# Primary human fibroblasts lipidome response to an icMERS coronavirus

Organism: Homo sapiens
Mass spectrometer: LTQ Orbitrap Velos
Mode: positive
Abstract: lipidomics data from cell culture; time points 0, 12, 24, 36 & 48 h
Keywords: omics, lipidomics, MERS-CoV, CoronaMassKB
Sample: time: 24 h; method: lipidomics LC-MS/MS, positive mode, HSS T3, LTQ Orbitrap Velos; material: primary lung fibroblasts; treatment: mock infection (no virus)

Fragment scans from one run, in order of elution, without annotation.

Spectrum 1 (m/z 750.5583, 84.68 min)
strong (>30%): 183.9790 185.0255 364.3787 387.4636 390.3459 392.4116 626.8668 690.5469 691.7715 715.9708 732.8188
medium (5-30%): 361.3414 618.6824 625.8120 662.6147 665.4445 669.5165 676.6544 707.8674 731.9695 733.5397 742.5388

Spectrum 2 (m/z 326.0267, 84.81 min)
strong (>30%): 266.0519 267.1304 308.3149
medium (5-30%): 139.0598 153.1130 165.1270 180.1798 192.9442 200.1766 213.1189 215.0136 222.2439 238.2220 241.0382 252.1911 263.2938 265.1002 281.3013 284.2563 290.2764 298.2898 309.2712

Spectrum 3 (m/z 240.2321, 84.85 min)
strong (>30%): 181.0826 182.0313 222.2250
medium (5-30%): 86.0844 152.1162 169.1241 180.1334 182.8728 195.1335 212.1765 223.1007
weak (<5%): 67.0725 116.0736 123.9191 134.1236 155.0959 167.0994 179.0257 195.9685 196.9568 198.0529 200.0347

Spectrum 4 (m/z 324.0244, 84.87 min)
strong (>30%): 264.0029 264.9869
medium (5-30%): 222.9766
weak (<5%): 179.0266 265.0833

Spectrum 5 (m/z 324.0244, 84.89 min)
strong (>30%): 264.1615 265.1364 280.1622 282.3452 289.2560 305.3634 307.2793
medium (5-30%): 151.1366 156.1168 193.2299 201.1787 205.0080 227.1801 239.1321 240.1868 253.3145 261.1224 263.2801 268.2042 277.2334 288.3580 296.3674

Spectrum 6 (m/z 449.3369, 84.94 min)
strong (>30%): 84.9958 141.0247 142.0467 290.2382 291.1866 389.2498 431.4243
medium (5-30%): 99.1366 149.1283 265.3102 289.1200 308.2596 335.2485 339.1423 361.3505 390.1827 391.3606 413.4411 414.4518 432.4852 433.3168 440.8861

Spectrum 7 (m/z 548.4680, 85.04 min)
strong (>30%): 306.1557 475.3859 530.6641 531.4709 539.7316
medium (5-30%): 221.9980 264.2931 305.2464 361.3304 418.3980 471.5269 474.3326 477.4112 478.3318 485.2954 486.8774 488.3445 489.5374 490.3621 512.3405 529.3062 540.5063

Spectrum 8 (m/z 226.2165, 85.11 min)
strong (>30%): 166.0563 167.1019 208.1573
medium (5-30%): 96.0077 185.0058
weak (<5%): 94.0184 125.1643 128.1345 138.0561 146.1677 169.0900 184.0694 199.0936

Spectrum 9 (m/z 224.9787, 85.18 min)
strong (>30%): 224.9788
medium (5-30%): 138.0003 166.9573 179.0270
weak (<5%): 105.0331 122.9898 156.0104 162.0003 164.9226 166.9795 183.1128 196.9662 197.0375 207.1377 207.9726

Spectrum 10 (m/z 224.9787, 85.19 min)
strong (>30%): 179.0335 207.2065
medium (5-30%): 109.0814 113.0321 151.0406 183.1853 184.0065 197.0827 208.1584
weak (<5%): 71.0395 95.0139 99.0883 107.0557 123.1485 133.0813 137.1282 139.1473 156.1440 164.1714 168.1957 179.8595 181.0796

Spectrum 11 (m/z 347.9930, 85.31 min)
strong (>30%): 109.1003 112.0750 115.0489 123.0809 174.8124 181.0111 200.9286 217.2318 266.2033 288.9853 289.0769

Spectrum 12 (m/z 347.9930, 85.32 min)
strong (>30%): 149.0487 313.3579 331.3746
medium (5-30%): 195.0851 209.1982 225.2015 235.1797 247.1643 251.1880 263.0044 289.1496 291.0813 292.2800 305.2240 306.3066 307.3397 321.3993 322.2437 326.2751 330.3764 332.2224 340.8503

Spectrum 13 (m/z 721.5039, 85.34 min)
strong (>30%): 184.0234 703.5671
medium (5-30%): 297.2269 311.3255 451.3894 461.4573 464.6578 469.3846 515.9229 538.2778 595.5071 597.6658 606.6176 621.7111 629.4109 635.1124 648.8176 658.1693 662.4917 685.6943 704.2640 704.9171

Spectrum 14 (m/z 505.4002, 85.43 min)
strong (>30%): 417.3545 445.3601 447.3410 469.5063 488.5013 496.7718
medium (5-30%): 209.1273 222.8778 235.0024 283.1532 311.2242 345.3386 372.3157 375.3663 385.3542 408.4333 413.2099 420.2769 429.3610 463.5276 489.3598 495.3352

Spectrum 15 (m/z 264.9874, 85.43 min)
strong (>30%): 222.9768 223.9780 264.9867
medium (5-30%): 221.9925 224.9788
weak (<5%): 95.0851 133.1414 181.0240 207.0030 207.9743 247.2413 247.9714

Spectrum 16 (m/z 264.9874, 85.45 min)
strong (>30%): 132.1223 133.1646 247.2605
medium (5-30%): 111.0909 125.1055 134.1353 149.0792 177.1371 181.1751 185.1276 187.1348 204.1953 204.9961 206.1826 207.1148 219.2703 223.0777 229.2511 237.1432 246.3066 248.2432
weak (<5%): 86.1042

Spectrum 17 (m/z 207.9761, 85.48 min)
strong (>30%): 207.9761
weak (<5%): 141.9594 166.0865 166.1598 190.1227 190.1583

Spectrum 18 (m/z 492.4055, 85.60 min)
strong (>30%): 434.2456 447.3410 474.4821 475.5405
medium (5-30%): 173.9846 218.1181 312.1276 324.3777 325.3279 334.2893 392.3653 404.2836 407.0193 411.3397 418.0620 433.3428 435.2700 448.3651 451.3320 457.2881 482.7207 483.7274

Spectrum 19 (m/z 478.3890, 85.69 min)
strong (>30%): 393.2814 420.3757 460.5504 461.4713
medium (5-30%): 115.0807 249.1449 283.2387 297.2418 305.1505 343.3587 347.2464 392.2962 405.1541 418.4008 419.2127 421.2375 436.2766 442.7221 443.4606 459.7837 465.3853 469.8884

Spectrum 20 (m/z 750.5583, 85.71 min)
strong (>30%): 364.4363 387.3904 626.7943 690.7346 732.8477
medium (5-30%): 184.1859 195.2286 283.3103 294.3289 361.2162 394.3623 469.5376 479.7142 493.7040 510.5531 524.6897 606.6833 609.0254 665.4609 674.9255 689.4981 698.6741

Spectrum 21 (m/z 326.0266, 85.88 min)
strong (>30%): 266.0417 267.1396
medium (5-30%): 109.0676 137.0331 153.2020 155.1048 167.1247 183.1329 211.0400 213.8746 221.1034 227.1020 231.0872 242.2716 249.2570 265.1592 268.1059 282.2213 283.3528 284.2343 307.3255 309.2608

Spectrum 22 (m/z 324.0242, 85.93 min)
strong (>30%): 264.0031 264.9872
medium (5-30%): 222.9768
weak (<5%): 138.0002 179.0269

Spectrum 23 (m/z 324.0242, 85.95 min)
strong (>30%): 264.1733 281.2832 305.3599
medium (5-30%): 139.0896 179.0965 180.0109 182.2240 210.1301 212.1859 220.1993 234.2816 238.2689 240.2542 263.3097 265.1242 268.3010 282.2704 289.2679 294.2365 296.3483 307.2380 308.1448

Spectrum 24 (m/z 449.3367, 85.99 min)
strong (>30%): 141.1483 290.1987 291.1798 431.4446
medium (5-30%): 85.0716 86.0682 99.1315 142.1794 143.1655 149.0546 179.0086 277.1909 289.0687 308.2840 309.2429 347.2657 367.2921 369.4507 389.2470 391.2993 399.4538 432.4403

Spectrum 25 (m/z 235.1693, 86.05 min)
strong (>30%): 118.1352
medium (5-30%): 125.1040 175.9777 193.0420 217.2430
weak (<5%): 161.0453 177.0639 179.0752 194.0720 199.7686 207.1407

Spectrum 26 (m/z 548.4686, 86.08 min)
strong (>30%): 475.3958 489.2278 530.5755 531.4615
medium (5-30%): 142.1176 151.0227 157.1230 305.3249 306.1805 313.2498 353.2222 362.2679 417.3882 418.2390 419.3911 474.4305 485.5864 488.1589 490.4110 502.6146 513.4385 540.0997

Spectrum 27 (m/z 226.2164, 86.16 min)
strong (>30%): 72.0742 166.0579 184.9473 208.1769
medium (5-30%): 93.9928 121.1145 125.0042 138.1132 141.1093 180.1233 181.1345 184.1144 191.2014 198.1133 209.2390
weak (<5%): 105.0630 124.0143 126.0461 127.0676 143.9789 157.1381 163.0232

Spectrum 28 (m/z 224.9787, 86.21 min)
strong (>30%): 224.9789
medium (5-30%): 138.0004 166.9572
weak (<5%): 105.0336 138.9853 151.1214 162.0007 164.9228 165.1375 166.9795 179.0267 183.0065 183.1127 196.9663 197.0385 197.0957 207.1501 207.1862 207.9754

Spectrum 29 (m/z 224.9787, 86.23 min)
strong (>30%): 207.1479
medium (5-30%): 109.0877 165.0542 179.0441 183.1433 183.9259
weak (<5%): 81.0723 101.0209 115.0589 133.0687 137.0648 147.1824 153.0494 164.1525 169.1225 181.0648 182.1909 197.0936 204.9299 208.0332

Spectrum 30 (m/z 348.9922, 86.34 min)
strong (>30%): 100.0984 109.1003 143.1271 171.8351 177.1283 227.8674 280.9268 288.9811 306.8325

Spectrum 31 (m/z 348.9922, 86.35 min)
strong (>30%): 305.1391 321.1850 330.7280 332.3535
medium (5-30%): 154.9902 167.1357 190.9912 192.0454 195.1222 208.0901 210.1563 232.1688 246.1604 247.1880 277.2439 287.3149 289.0659 290.0436 291.2345 306.3608 313.1596 334.2475

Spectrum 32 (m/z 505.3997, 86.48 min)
strong (>30%): 445.3388 447.2686 487.5626
medium (5-30%): 139.1091 191.1809 227.1253 307.2722 323.2100 336.0109 342.3378 355.1507 386.3867 428.4380 431.6861 447.8758 459.4829 462.5537 469.3501 470.4861 486.5332 488.4538 496.9270

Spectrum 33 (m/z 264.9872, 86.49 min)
strong (>30%): 222.9769 223.9781 224.9788 264.9868
medium (5-30%): 221.9925
weak (<5%): 132.1383 133.1422 139.9960 181.0244 207.0034 207.9737 247.2428 247.9730

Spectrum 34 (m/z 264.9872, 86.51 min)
strong (>30%): 132.1197 133.0761 247.2600
medium (5-30%): 123.0881 134.1305 137.1460 151.1702 159.1356 165.2034 167.1109 205.2533 207.1505 223.1761 237.1557 246.2177 248.2910
weak (<5%): 97.1349 149.1306 171.1073 192.0492 204.1228 219.0949

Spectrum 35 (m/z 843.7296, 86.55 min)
strong (>30%): 184.0036 825.8993
medium (5-30%): 587.6658 658.6169 758.7056 784.7507
weak (<5%): 185.0240 479.3661 505.3501 537.4855 551.5243 559.4683 600.6343 601.8313 647.5706 660.8236 711.8057 728.4470 758.0149 767.9678 785.7409 826.8618

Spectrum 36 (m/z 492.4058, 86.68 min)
strong (>30%): 270.3354 432.3414 434.2669 447.4605 474.5771 475.5469
medium (5-30%): 123.0734 205.2491 239.1937 282.2131 325.3122 366.6841 393.1210 405.1245 407.2945 424.9299 433.3587 450.7540 456.5448 462.0840 463.2965 483.4690

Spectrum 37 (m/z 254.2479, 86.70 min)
strong (>30%): 195.0221 208.0642 236.1714 237.2346
medium (5-30%): 86.0254 95.0867 99.0747 100.0783 148.0955 177.0833 180.9645 186.9741 194.1056 196.0609 212.1749 219.2255 226.1834
weak (<5%): 134.0833 138.1472 176.1167 184.1798 225.1223

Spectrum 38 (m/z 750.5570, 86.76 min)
strong (>30%): 364.3724 390.3361 626.8188 732.8702
medium (5-30%): 184.0477 291.1898 392.4082 493.5807 508.3307 522.5708 539.5372 546.0482 597.0147 609.5420 627.7411 662.5428 665.9090 690.7969 692.6680 706.5590 733.6255 741.8890

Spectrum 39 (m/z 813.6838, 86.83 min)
strong (>30%): 184.0224
medium (5-30%): 474.6842 557.7033 650.7568 728.4648 753.7174 754.7402 767.9254 778.6878 795.1750 795.8891 796.7122
weak (<5%): 536.7082 546.4991 570.6656 571.6187 629.7098 670.0416 686.7394 691.6746 699.8063 725.2143

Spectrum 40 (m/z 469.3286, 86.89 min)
strong (>30%): 329.2336 409.3143 451.5292 452.4495
medium (5-30%): 170.9946 223.0988 330.3434 370.2719 371.1696 384.2732 385.2717 387.2142 410.2561 411.4388 424.4164 427.3637 433.4369 434.7401 437.3419 439.7166 450.4178 460.8942

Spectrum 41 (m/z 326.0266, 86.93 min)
strong (>30%): 266.0907 267.0210 284.1520 307.3490 308.2903 309.2740
medium (5-30%): 125.0332 132.1339 181.9894 223.0992 228.2172 237.1257 238.1848 241.2802 265.2274 268.1601 269.2156 279.2736 282.1871 290.2877
weak (<5%): 162.0262 273.3077

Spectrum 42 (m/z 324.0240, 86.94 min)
strong (>30%): 264.0031 264.9871
medium (5-30%): 222.9766
weak (<5%): 179.0270 282.0129

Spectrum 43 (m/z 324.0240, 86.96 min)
strong (>30%): 178.9843 263.2758 264.1616 305.3162 306.3161 307.2589
medium (5-30%): 145.9668 150.1307 174.1335 180.0807 207.2097 235.2788 238.8704 265.1292 266.1616 278.2009 279.1465 280.6957 289.2585 296.3588 297.0676 299.2412

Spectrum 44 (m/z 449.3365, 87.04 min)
strong (>30%): 141.0581 142.0882 290.2613 291.2005 391.2639 431.4282
medium (5-30%): 100.0407 167.0868 267.0552 308.2888 309.2593 365.3492 389.3221 390.1020 403.4883 432.4106 433.2259
weak (<5%): 150.1921 249.1671 268.3026 294.7842 311.2266

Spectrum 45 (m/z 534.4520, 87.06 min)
strong (>30%): 476.4608 516.5121 517.4660 525.9749
medium (5-30%): 201.1483 245.3112 264.1776 338.1555 348.2343 411.1289 452.5114 457.5345 461.4731 463.5164 473.9769 475.5099 477.4622 481.4280 498.6508 499.5794 514.4266 518.1653

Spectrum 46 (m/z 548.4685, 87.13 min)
strong (>30%): 475.5245 530.5101 531.5240
medium (5-30%): 237.2360 305.2004 306.2390 309.2426 362.0966 419.3731 464.3506 471.3732 487.8691 488.4979 489.2943 490.4099 491.3098 499.7490 502.9710 512.3347 518.8828 539.1385 540.0171

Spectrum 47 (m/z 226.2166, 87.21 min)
strong (>30%): 166.0705 167.1469 208.1557
medium (5-30%): 94.0166 123.1404 125.0942 127.1571 132.1031 152.0472 154.0554 180.9408 184.1128 190.1428 192.0392 209.2124
weak (<5%): 140.8593 197.2419 198.0327

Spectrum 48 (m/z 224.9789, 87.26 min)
strong (>30%): 224.9790
medium (5-30%): 138.0004 166.9574
weak (<5%): 105.0332 108.9042 162.0007 164.9226 165.1011 165.1398 166.9797 179.0270 183.0049 183.1128 184.9690 196.9661 197.0976 207.1496 207.1722 207.1872

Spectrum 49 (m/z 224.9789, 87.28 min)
strong (>30%): 179.0425 183.0408 184.0284 207.2087
medium (5-30%): 95.0997 113.1540 124.1260 140.8522 151.1363 166.2034 167.1777 182.0190 189.1562 206.1050 208.1063 209.0700
weak (<5%): 83.0985 105.1251 119.0363 123.1621 138.1828 169.1629

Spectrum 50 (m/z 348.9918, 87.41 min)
strong (>30%): 101.9444 112.0756 116.9914 126.9653 174.8903 207.9596 225.8859 235.2031 284.2022 291.2557

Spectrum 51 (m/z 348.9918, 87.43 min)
strong (>30%): 291.0871 331.3802
medium (5-30%): 95.0036 183.0850 195.1046 211.0795 214.1991 218.1332 264.3293 271.1963 289.1767 303.2545 306.9561 313.3311 332.3416
weak (<5%): 154.1788 175.2039 220.1530 221.1213 247.1389 305.2127 316.2124

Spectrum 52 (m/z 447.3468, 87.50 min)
strong (>30%): 141.0402 289.1145 307.1940
medium (5-30%): 85.0308 99.1341 149.0148
weak (<5%): 167.0279 286.9133 287.7979 389.4160 429.3169 430.2468 431.2534

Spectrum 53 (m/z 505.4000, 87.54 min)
strong (>30%): 487.5950
medium (5-30%): 161.1517 197.1600 249.2816 320.9577 415.0150 420.3116 428.2435 443.5043 445.4299 446.4533 447.4008 451.4266 461.2813 469.4939 472.0045 475.6729 486.7121 488.4720 496.4177 497.3651
weak (<5%): 130.9898

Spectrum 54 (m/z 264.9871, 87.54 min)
strong (>30%): 222.9768 223.9780 264.9867
medium (5-30%): 221.9930 224.9788
weak (<5%): 132.1385 133.1415 206.9715 207.0029 247.9715 248.9717

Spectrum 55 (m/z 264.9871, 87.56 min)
strong (>30%): 132.1335 133.1514 247.1651
medium (5-30%): 97.0217 109.0359 126.9923 134.0474 135.0279 150.1049 153.0801 165.0851 177.0987 181.1436 201.1069 205.0744 206.9568 219.2384 221.1058 222.0967 229.1990 235.1606 248.1061

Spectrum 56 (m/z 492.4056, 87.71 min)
strong (>30%): 407.2414 432.4267 434.3887 447.2568 474.4373 475.3298
medium (5-30%): 226.0194 302.2693 313.7644 315.2239 325.3461 328.0969 385.4386 403.4629 404.3262 405.2713 433.7198 447.8665 450.4810 451.1150 460.4565 484.5185

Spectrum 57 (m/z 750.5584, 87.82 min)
strong (>30%): 390.2460 626.7528 732.5132
medium (5-30%): 184.0300 223.1809 277.1588 283.2122 361.3847 387.3976 405.3670 498.5442 587.8716 609.6866 636.3712 638.3779 666.5674 690.8929 691.6555 697.8658 715.4955 733.1874 733.8191

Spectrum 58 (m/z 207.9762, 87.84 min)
strong (>30%): 207.9762
weak (<5%): 166.0863 182.9737 190.1581 196.9125

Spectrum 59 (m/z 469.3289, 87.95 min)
strong (>30%): 329.2280 409.3848 451.4982 452.5415
medium (5-30%): 111.0192 287.0116 322.3697 330.2184 351.3585 357.3315 379.4104 406.4292 408.2736 410.4680 411.3180 423.4585 424.7859 427.3373 431.0099 439.7140 450.6646 460.9724

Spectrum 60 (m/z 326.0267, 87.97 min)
strong (>30%): 266.1337 267.1000 308.3686
medium (5-30%): 87.0777 139.0712 181.0924 248.0590 268.0075 284.1793 298.3665 309.2854
weak (<5%): 147.1045 157.1700 165.1835 168.0756 178.1327 180.1942 199.2088 225.1947 258.2585 265.1870 292.3024

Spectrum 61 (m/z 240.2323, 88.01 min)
strong (>30%): 180.0884 181.0478 181.9821 222.2030
medium (5-30%): 97.0306 108.0766 133.1492 138.1411 154.1862 155.1526 179.0954 183.1548 195.2472 196.0202 198.2079 200.1380 212.1429
weak (<5%): 69.0089 100.1340 134.1097 208.2487 223.2224

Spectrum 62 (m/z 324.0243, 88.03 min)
strong (>30%): 179.1355 264.1911 306.3597 307.2878
medium (5-30%): 123.0292 137.1261 138.1183 165.0982 209.1465 212.0175 219.8262 223.9333 249.1198 259.2588 262.2873 265.1162 268.2684 277.2512 278.2680 281.2900 282.2993 288.1928

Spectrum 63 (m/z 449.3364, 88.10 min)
strong (>30%): 141.1162 142.1306 290.1766 291.2150 309.3324 389.3631 391.2224 431.4381
medium (5-30%): 86.1114 100.0804 143.1630 150.0109 227.9465 289.0106 308.3364 337.2934 392.4431 407.3749 413.4640 432.4789 433.2527 440.4851
